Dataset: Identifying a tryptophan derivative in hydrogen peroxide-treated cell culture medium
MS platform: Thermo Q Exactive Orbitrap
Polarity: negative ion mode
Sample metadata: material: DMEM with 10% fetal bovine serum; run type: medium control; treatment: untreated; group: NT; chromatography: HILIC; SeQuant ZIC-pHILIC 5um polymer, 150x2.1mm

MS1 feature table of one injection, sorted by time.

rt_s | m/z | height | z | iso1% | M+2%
430 | 94.9962 | 7.8e4 | - | - | -
430 | 122.9665 | 6.9e4 | - | - | -
430 | 121.0284 | 6.6e4 | - | - | -
430 | 90.0290 | 5.1e4 | - | - | -
430 | 156.9422 | 4.1e4 | - | - | -
430 | 137.0822 | 3.0e4 | - | - | -
430 | 234.9321 | 2.7e4 | - | - | -
431 | 154.9464 | 2.3e5 | - | - | -
431 | 192.9975 | 9.9e4 | - | - | -
431 | 174.9540 | 8.3e4 | - | - | -
431 | 289.9858 | 5.4e4 | - | - | -
431 | 166.9565 | 5.3e4 | - | - | -
431 | 133.0303 | 4.0e4 | - | - | -
431 | 189.0569 | 3.6e4 | - | - | -
431 | 201.1126 | 3.5e4 | - | - | -
431 | 155.9460 | 3.3e4 | - | - | -
431 | 184.9673 | 2.7e4 | - | - | -
431 | 905.0615 | 2.5e4 | - | - | -
432 | 103.0390 | 1.1e5 | - | - | -
432 | 211.0083 | 8.2e4 | - | - | -
432 | 227.2014 | 4.1e4 | - | - | -
432 | 233.9241 | 3.1e4 | - | - | -
432 | 139.9746 | 2.9e4 | - | - | -
432 | 156.9541 | 2.9e4 | - | - | -
432 | 298.9138 | 2.8e4 | - | - | -
432 | 153.0296 | 2.5e4 | - | - | -
434 | 219.0771 | 2.1e5 | 1 | 13 | -
434 | 89.0690 | 1.4e5 | - | - | -
434 | 134.9721 | 7.4e4 | - | - | -
434 | 186.1129 | 4.8e4 | - | - | -
434 | 248.0571 | 2.7e4 | - | - | -
435 | 304.0527 | 1.9e5 | - | - | -
435 | 89.0691 | 8.8e4 | - | - | -
435 | 283.1641 | 5.7e4 | - | - | -
435 | 89.0844 | 3.1e4 | - | - | -
435 | 276.0441 | 2.4e4 | - | - | -
435 | 381.0432 | 2.4e4 | - | - | -
436 | 157.0511 | 2.2e5 | - | - | -
436 | 184.0623 | 6.0e4 | - | - | -
439 | 218.0796 | 1.7e5 | - | - | -
439 | 207.0770 | 1.5e5 | - | - | -
439 | 208.9342 | 1.2e5 | - | - | -
439 | 129.0575 | 1.1e5 | - | - | -
439 | 170.0790 | 7.0e4 | - | - | -
439 | 268.9461 | 4.3e4 | - | - | -
439 | 210.9311 | 3.9e4 | - | - | -
439 | 116.0343 | 3.6e4 | - | - | -
439 | 286.9121 | 3.1e4 | - | - | -
441 | 121.0284 | 7.1e4 | - | - | -
441 | 188.0772 | 3.7e4 | - | - | -
441 | 210.0111 | 2.4e4 | - | - | -
442 | 129.0041 | 9.9e4 | - | - | -
442 | 136.1002 | 9.2e4 | - | - | -
442 | 170.9961 | 6.7e4 | - | - | -
442 | 282.1091 | 6.2e4 | - | - | -
442 | 192.0884 | 3.3e4 | - | - | -
442 | 204.0548 | 3.0e4 | - | - | -
442 | 219.0883 | 3.0e4 | - | - | -
442 | 214.1093 | 2.6e4 | - | - | -
442 | 215.1046 | 2.5e4 | - | - | -
443 | 302.0007 | 1.0e5 | - | - | -
443 | 190.0503 | 9.2e4 | - | - | -
443 | 380.9755 | 8.2e4 | - | - | -
443 | 303.9969 | 6.4e4 | - | - | -
443 | 132.8668 | 6.2e4 | - | - | -
443 | 164.0569 | 5.3e4 | - | - | -
443 | 152.0014 | 3.8e4 | - | - | -
443 | 622.9951 | 3.1e4 | - | - | -
443 | 225.0200 | 2.6e4 | - | - | -
443 | 84.0273 | 2.4e4 | - | - | -
443 | 304.0911 | 2.4e4 | - | - | -
445 | 134.0480 | 2.3e5 | - | - | -
445 | 172.0621 | 1.4e5 | - | - | -
445 | 161.0461 | 1.0e5 | - | - | -
445 | 160.0620 | 9.8e4 | - | - | -
445 | 259.0720 | 9.4e4 | - | - | -
445 | 184.0623 | 7.3e4 | - | - | -
445 | 280.0570 | 5.7e4 | - | - | -
445 | 213.0141 | 4.3e4 | - | - | -
445 | 143.0353 | 4.2e4 | - | - | -
445 | 119.0352 | 3.9e4 | - | - | -
445 | 134.8638 | 3.7e4 | - | - | -
445 | 184.9891 | 3.4e4 | - | - | -
445 | 147.0303 | 3.4e4 | - | - | -
445 | 170.0464 | 3.2e4 | - | - | -
445 | 269.1157 | 2.6e4 | - | - | -
445 | 256.9785 | 2.5e4 | - | - | -
445 | 166.9873 | 2.4e4 | - | - | -
446 | 281.0540 | 1.9e5 | 1 | 13 | -
446 | 107.0154 | 4.1e4 | - | - | -
446 | 340.1206 | 3.0e4 | - | - | -
447 | 127.9891 | 3.3e4 | - | - | -
447 | 128.9517 | 3.0e4 | - | - | -
447 | 103.0138 | 3.0e4 | - | - | -
449 | 156.0059 | 9.3e4 | - | - | -
449 | 155.0089 | 9.0e4 | - | - | -
449 | 191.0061 | 8.1e4 | - | - | -
449 | 86.0237 | 6.6e4 | - | - | -
449 | 112.0160 | 6.1e4 | - | - | -
449 | 150.0163 | 5.3e4 | - | - | -
449 | 303.0360 | 3.6e4 | - | - | -
449 | 128.0605 | 3.5e4 | - | - | -
449 | 129.1113 | 2.8e4 | - | - | -
450 | 235.0722 | 9.9e4 | - | - | -
450 | 310.0967 | 7.4e4 | - | - | -
450 | 316.1106 | 5.3e4 | - | - | -
450 | 398.1106 | 4.4e4 | - | - | -
450 | 397.1137 | 4.1e4 | - | - | -
450 | 213.0143 | 2.7e4 | - | - | -
450 | 419.0955 | 2.7e4 | - | - | -
451 | 129.0580 | 2.1e5 | - | - | -
451 | 106.0596 | 6.9e4 | - | - | -
451 | 290.0526 | 2.9e4 | - | - | -
451 | 289.0555 | 2.4e4 | - | - | -
453 | 214.0095 | 2.5e5 | 1 | 7 | -
454 | 192.0273 | 7.8e4 | - | - | -
454 | 119.0339 | 3.4e4 | - | - | -
454 | 235.9916 | 3.0e4 | - | - | -
455 | 135.0302 | 2.5e5 | 1 | 6 | 8
457 | 352.0522 | 3.1e4 | - | - | -
457 | 240.0736 | 2.4e4 | - | - | -
457 | 298.9877 | 2.3e4 | - | - | -
458 | 330.0694 | 1.5e5 | - | - | -
458 | 353.0486 | 2.9e4 | - | - | -
459 | 331.0665 | 1.9e5 | - | - | -
459 | 129.0041 | 9.3e4 | - | - | -
459 | 316.9213 | 4.6e4 | - | - | -
459 | 222.0629 | 3.9e4 | - | - | -
459 | 146.9971 | 3.0e4 | - | - | -
459 | 373.0925 | 2.3e4 | - | - | -
460 | 231.9432 | 1.0e5 | - | - | -
460 | 162.9390 | 3.0e4 | - | - | -
462 | 225.9263 | 1.4e5 | - | - | -
462 | 339.9275 | 6.8e4 | - | - | -
462 | 273.0764 | 5.8e4 | - | - | -
462 | 123.9878 | 5.6e4 | - | - | -
462 | 124.9830 | 3.4e4 | - | - | -
463 | 188.0688 | 7.0e4 | - | - | -
463 | 101.9798 | 5.6e4 | - | - | -
463 | 237.9501 | 4.6e4 | - | - | -
463 | 150.9200 | 4.3e4 | - | - | -
463 | 148.9692 | 3.5e4 | - | - | -
463 | 417.9052 | 3.0e4 | - | - | -
465 | 161.0460 | 6.8e4 | - | - | -
465 | 183.0670 | 4.8e4 | - | - | -
465 | 227.1047 | 3.0e4 | - | - | -
465 | 143.0353 | 2.9e4 | - | - | -
467 | 136.1002 | 6.5e4 | - | - | -
467 | 136.1064 | 3.3e4 | - | - | -
467 | 204.0549 | 2.8e4 | - | - | -
467 | 146.9332 | 2.4e4 | - | - | -
468 | 341.1204 | 8.2e4 | - | - | -
468 | 257.9354 | 2.8e4 | - | - | -
469 | 209.0411 | 4.5e4 | - | - | -
469 | 130.1671 | 2.6e4 | - | - | -
471 | 313.9311 | 2.2e5 | 1 | 17 | 10
471 | 236.9529 | 6.6e4 | - | - | -
471 | 170.0790 | 4.2e4 | - | - | -
471 | 215.0645 | 3.5e4 | - | - | -
472 | 231.0231 | 4.7e4 | - | - | -
473 | 121.0284 | 7.0e4 | - | - | -
473 | 233.0211 | 3.9e4 | - | - | -
473 | 239.0350 | 2.8e4 | - | - | -
473 | 168.0270 | 2.6e4 | - | - | -
475 | 304.0528 | 2.8e4 | - | - | -
476 | 337.0446 | 2.8e4 | - | - | -
476 | 158.0813 | 2.7e4 | - | - | -
476 | 279.1279 | 2.4e4 | - | - | -
477 | 106.0600 | 8.7e4 | - | - | -
477 | 91.0389 | 5.3e4 | - | - | -
477 | 203.0668 | 4.8e4 | - | - | -
477 | 260.1269 | 2.4e4 | - | - | -
479 | 157.0511 | 2.4e5 | - | - | -
479 | 161.0461 | 7.9e4 | - | - | -
479 | 93.0448 | 5.9e4 | - | - | -
479 | 185.0827 | 5.1e4 | - | - | -
479 | 194.0494 | 4.3e4 | - | - | -
479 | 143.0353 | 3.4e4 | - | - | -
479 | 107.0556 | 3.2e4 | - | - | -
479 | 338.0417 | 3.1e4 | - | - | -
479 | 84.0444 | 2.9e4 | - | - | -
479 | 146.0769 | 2.7e4 | - | - | -
479 | 148.0755 | 2.5e4 | - | - | -
481 | 144.0293 | 1.6e5 | - | - | -
481 | 299.0786 | 1.0e5 | 1 | 15 | -
481 | 176.0015 | 9.7e4 | - | - | -
481 | 126.0186 | 6.8e4 | - | - | -
481 | 188.0356 | 6.3e4 | - | - | -
481 | 230.1034 | 5.4e4 | - | - | -
481 | 139.0061 | 5.0e4 | - | - | -
481 | 102.0186 | 3.0e4 | - | - | -
481 | 192.0330 | 2.9e4 | - | - | -
481 | 324.0055 | 2.8e4 | - | - | -
481 | 317.9955 | 2.5e4 | - | - | -
482 | 278.1246 | 2.1e5 | - | - | -
482 | 328.0230 | 1.9e5 | 1 | 13 | 10
482 | 320.0112 | 1.9e5 | - | - | -
482 | 116.0343 | 1.3e5 | - | - | -
482 | 150.0386 | 1.2e5 | - | - | -
482 | 149.0398 | 1.2e5 | - | - | -
